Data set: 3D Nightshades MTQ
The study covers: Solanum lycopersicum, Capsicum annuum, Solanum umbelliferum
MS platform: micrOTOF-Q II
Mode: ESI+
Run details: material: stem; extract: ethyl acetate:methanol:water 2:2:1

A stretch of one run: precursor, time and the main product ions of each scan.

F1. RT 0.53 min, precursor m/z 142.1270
96.085:6 98.097:16 124.115:4 142.126:100

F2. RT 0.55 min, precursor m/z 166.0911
91.082:5 103.055:68 104.060:11 120.083:100 121.085:7

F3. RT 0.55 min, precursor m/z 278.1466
91.055:22 93.069:58 95.083:5 110.101:34 111.099:4 133.038:4 151.042:100 152.045:16 178.062:5 263.105:5

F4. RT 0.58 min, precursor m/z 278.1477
91.055:18 93.068:26 110.096:39 126.096:7 130.063:5 135.039:5 140.108:5 151.042:100 152.044:5 263.115:10

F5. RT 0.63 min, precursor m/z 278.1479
91.055:56 93.070:65 110.096:25 151.041:100 152.044:11 153.044:9

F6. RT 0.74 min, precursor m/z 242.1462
91.058:21 93.068:64 98.056:28 107.087:25 120.085:22 123.065:19 124.115:100 125.113:33 127.059:15

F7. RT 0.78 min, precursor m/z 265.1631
89.038:9 91.051:13 117.034:66 121.031:100 122.027:9 126.096:12 134.038:18 136.064:5 145.029:98 146.030:23 149.061:66 163.042:5 177.055:86 178.062:5 209.058:5 248.138:5

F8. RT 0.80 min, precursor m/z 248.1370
93.065:8 95.088:3 110.096:9 117.033:13 121.031:14 124.114:11 135.044:36 145.029:23 163.040:100 178.051:8 190.058:4 232.099:18 233.098:4

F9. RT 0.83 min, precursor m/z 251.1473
89.038:8 117.033:19 135.044:41 145.027:30 146.032:10 161.064:4 163.040:100 164.044:4 190.052:5 232.100:4

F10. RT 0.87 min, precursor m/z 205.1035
91.054:7 115.054:20 117.063:14 118.066:100 119.072:5 120.090:6 130.066:27 132.081:15 142.066:26 143.075:25 144.083:12 145.078:5 146.061:42 147.060:12 155.071:7 159.099:8 170.060:7 188.085:5

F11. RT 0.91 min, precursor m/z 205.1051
91.052:8 115.053:24 117.061:13 118.067:100 119.066:8 130.065:9 132.084:13 133.084:11 142.065:15 143.073:62 144.081:33 146.060:25 147.074:5 159.089:5 160.074:4 170.063:10

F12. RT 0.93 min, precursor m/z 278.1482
91.053:42 93.069:22 108.019:4 110.097:24 151.040:100 152.044:9 202.966:4

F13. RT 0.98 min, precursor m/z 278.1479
91.054:30 92.058:4 93.070:33 94.075:5 95.067:4 110.033:3 110.097:24 111.096:6 140.089:3 145.027:4 151.040:100 231.086:5 233.145:5

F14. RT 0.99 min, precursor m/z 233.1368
91.050:45 92.051:13 93.070:35 95.076:15 106.028:74 110.096:70 111.098:11 119.049:93 120.056:10 124.116:16 147.044:100

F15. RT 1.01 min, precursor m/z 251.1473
107.052:5 117.034:16 135.041:44 145.029:17 162.055:6 163.040:100 164.042:8 249.130:8

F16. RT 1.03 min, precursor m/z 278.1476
91.054:24 93.069:37 94.073:6 110.097:40 123.044:5 136.016:3 151.039:100 152.042:14 174.962:3 234.110:4

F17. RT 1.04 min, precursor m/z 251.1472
107.050:6 117.035:11 135.043:36 136.051:3 145.029:21 163.039:100 164.049:8 165.041:6 178.045:5 198.972:4 234.117:13

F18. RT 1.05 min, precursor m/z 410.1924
91.052:6 93.069:16 94.071:3 110.097:29 121.030:19 122.033:3 248.129:100 249.129:18

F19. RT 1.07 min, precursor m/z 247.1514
91.058:14 93.068:27 110.100:4 117.034:4 119.051:3 121.030:10 124.112:100 125.115:7

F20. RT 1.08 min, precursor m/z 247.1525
91.052:23 93.068:29 95.085:5 96.083:7 98.066:4 106.029:6 107.042:4 110.095:8 121.033:14 124.038:4 124.113:100 125.117:16 178.051:8 232.095:13

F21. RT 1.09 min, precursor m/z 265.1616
89.038:8 91.052:5 106.037:3 108.081:13 117.034:32 121.029:55 122.029:5 124.078:6 134.035:14 135.044:4 145.028:100 146.037:5 149.062:39 150.065:4 163.044:6 177.055:59

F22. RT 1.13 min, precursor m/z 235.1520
91.055:14 110.096:4 119.050:68 120.055:5 147.046:100 148.051:12 233.134:5

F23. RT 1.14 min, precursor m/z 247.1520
91.055:18 93.070:27 110.093:14 121.030:60 124.114:100 125.117:23 135.039:11 178.055:9 232.109:9

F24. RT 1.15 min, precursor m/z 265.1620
89.041:10 103.056:5 108.081:4 117.034:56 118.043:7 121.030:78 122.035:9 134.038:7 135.047:3 145.029:100 146.035:7 147.035:4 149.061:39 177.057:52 178.059:7 237.052:8 248.128:4

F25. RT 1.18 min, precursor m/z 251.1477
89.040:4 107.050:5 117.035:19 135.044:36 136.049:5 145.030:26 163.041:100 164.044:6 234.112:3

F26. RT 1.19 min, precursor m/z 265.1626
89.038:3 108.080:8 117.034:38 121.029:52 122.031:4 126.089:6 134.035:5 135.044:3 145.029:100 146.031:8 149.060:35 163.038:4 177.057:48 178.060:4 237.058:7

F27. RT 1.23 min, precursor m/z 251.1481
117.034:21 135.045:44 136.047:6 145.028:25 163.041:100 164.041:7 234.112:3

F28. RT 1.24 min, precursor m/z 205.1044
91.055:6 115.056:18 117.062:15 118.066:100 119.069:11 130.066:10 132.081:21 142.065:16 143.074:32 144.081:25 145.083:7 146.061:49 147.064:5 159.095:12 170.062:11 188.071:4

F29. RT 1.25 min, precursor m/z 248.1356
89.038:5 91.053:15 93.067:9 110.098:14 117.036:29 120.043:7 121.028:53 124.111:8 135.044:20 136.073:5 144.065:5 145.035:24 147.033:6 147.113:7 160.044:4 163.039:100 178.052:9 190.052:8 232.093:6

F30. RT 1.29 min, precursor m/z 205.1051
91.055:8 115.056:11 117.067:10 118.066:100 119.070:7 130.066:11 132.081:16 133.084:4 142.064:18 143.073:30 144.082:27 145.084:4 146.061:42 147.067:6 159.094:10 160.072:3 170.061:10 188.076:3

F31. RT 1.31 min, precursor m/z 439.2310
91.054:6 93.068:14 110.098:16 114.105:10 131.130:4 144.068:4 147.045:65 148.047:6 151.041:18 218.121:9 235.143:7 257.168:3 260.139:25 261.139:5 277.168:60 278.141:100 279.146:16 301.166:4 302.157:3 319.180:11 343.176:6 349.184:3 403.194:4

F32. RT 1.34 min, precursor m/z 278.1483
91.053:34 92.056:6 93.070:39 94.072:7 110.096:35 111.101:6 140.110:8 151.041:100 152.043:7

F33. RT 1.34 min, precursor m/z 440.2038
91.054:4 93.070:7 110.097:13 151.041:5 278.141:100 279.144:20

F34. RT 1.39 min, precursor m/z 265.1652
89.039:6 117.034:44 121.029:38 134.036:3 145.029:100 146.032:10 149.060:33 150.062:3 177.056:49 178.059:4

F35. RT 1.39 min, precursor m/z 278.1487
91.055:35 92.056:5 93.070:38 94.071:5 110.097:44 151.041:100 152.043:9

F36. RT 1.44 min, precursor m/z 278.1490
91.053:29 93.069:41 110.097:38 122.097:4 140.108:8 151.040:100 152.044:7

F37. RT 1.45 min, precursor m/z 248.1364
91.056:23 93.072:31 94.070:9 110.097:31 121.028:100 122.032:13 144.959:9 159.047:7 165.064:10 177.071:18 181.053:12 218.062:8

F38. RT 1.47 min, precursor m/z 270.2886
124.109:19 136.071:18 160.050:100 161.051:22 162.072:22 192.077:23 205.087:23 207.046:18

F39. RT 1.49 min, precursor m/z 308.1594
91.052:24 93.069:41 94.075:6 95.073:5 110.095:43 111.102:6 117.032:7 140.103:5 145.033:4 171.060:4 176.026:4 177.060:6 181.050:100 182.056:5 192.990:3 207.066:4 219.010:4

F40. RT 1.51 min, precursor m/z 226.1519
91.051:23 93.067:5 98.073:7 108.078:54 109.089:9 116.976:9 124.114:53 126.092:100 127.093:11 207.043:8

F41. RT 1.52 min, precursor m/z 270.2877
121.080:84 124.111:84 174.053:97 182.074:100

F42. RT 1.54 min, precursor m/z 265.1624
108.079:4 117.035:39 118.039:4 121.029:23 122.033:4 126.091:4 134.036:5 135.041:3 145.029:100 146.033:9 149.060:52 150.064:4 163.043:5 177.055:61 178.060:7 248.124:4

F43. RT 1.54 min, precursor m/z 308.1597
91.055:17 92.057:4 93.069:60 94.069:5 108.019:6 110.096:52 123.014:5 124.114:7 138.033:4 145.028:7 153.054:7 158.051:4 164.067:3 181.053:100 182.054:8 298.024:4 306.179:4

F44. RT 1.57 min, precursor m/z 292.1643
91.054:22 93.069:27 100.073:7 108.019:10 110.093:6 119.051:7 123.044:14 124.113:100 125.063:7 126.089:10 128.121:15 147.044:60 148.048:13 151.044:76 166.045:4 167.033:24 175.032:13 179.153:8 207.064:14 235.079:6 277.131:12 290.165:9

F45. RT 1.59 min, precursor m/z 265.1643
89.038:4 117.034:47 118.038:4 134.035:10 145.029:100 146.031:10 149.062:36 163.039:4 177.056:61 178.060:7 248.129:3

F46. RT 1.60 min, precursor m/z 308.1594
91.054:18 92.052:5 93.070:40 94.070:4 108.079:4 110.097:17 124.113:4 125.065:6 125.117:4 132.041:3 140.108:4 145.032:7 147.046:3 153.055:6 171.063:5 177.070:3 181.051:100 182.054:7 285.046:4 293.109:3

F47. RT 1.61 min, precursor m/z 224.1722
91.052:38 92.061:9 93.072:15 94.072:9 96.081:10 104.109:11 120.043:12 121.031:11 124.114:100 140.110:27 142.054:8 145.058:5 149.021:12

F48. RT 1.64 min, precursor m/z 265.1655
117.034:47 118.039:4 134.036:5 145.029:100 146.031:13 149.061:38 150.066:4 163.041:6 177.056:66 178.058:5 248.131:5

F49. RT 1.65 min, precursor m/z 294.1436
91.053:12 93.070:12 108.079:13 110.098:5 119.049:13 123.049:5 124.111:12 126.091:4 138.054:4 141.054:4 147.045:31 148.049:8 151.041:100 152.046:10 162.032:4 166.048:6 167.036:20 175.039:5 207.066:3 279.112:5 292.155:28

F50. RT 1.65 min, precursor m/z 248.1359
91.053:32 93.069:36 98.975:4 110.096:26 111.098:4 121.030:100 122.033:7 133.024:4 134.035:6 161.020:5 163.039:7 207.069:5

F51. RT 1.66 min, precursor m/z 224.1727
91.053:33 93.068:24 95.082:8 96.081:9 103.054:6 108.073:5 109.100:5 110.079:6 124.114:100 125.123:5 140.108:25 224.170:10
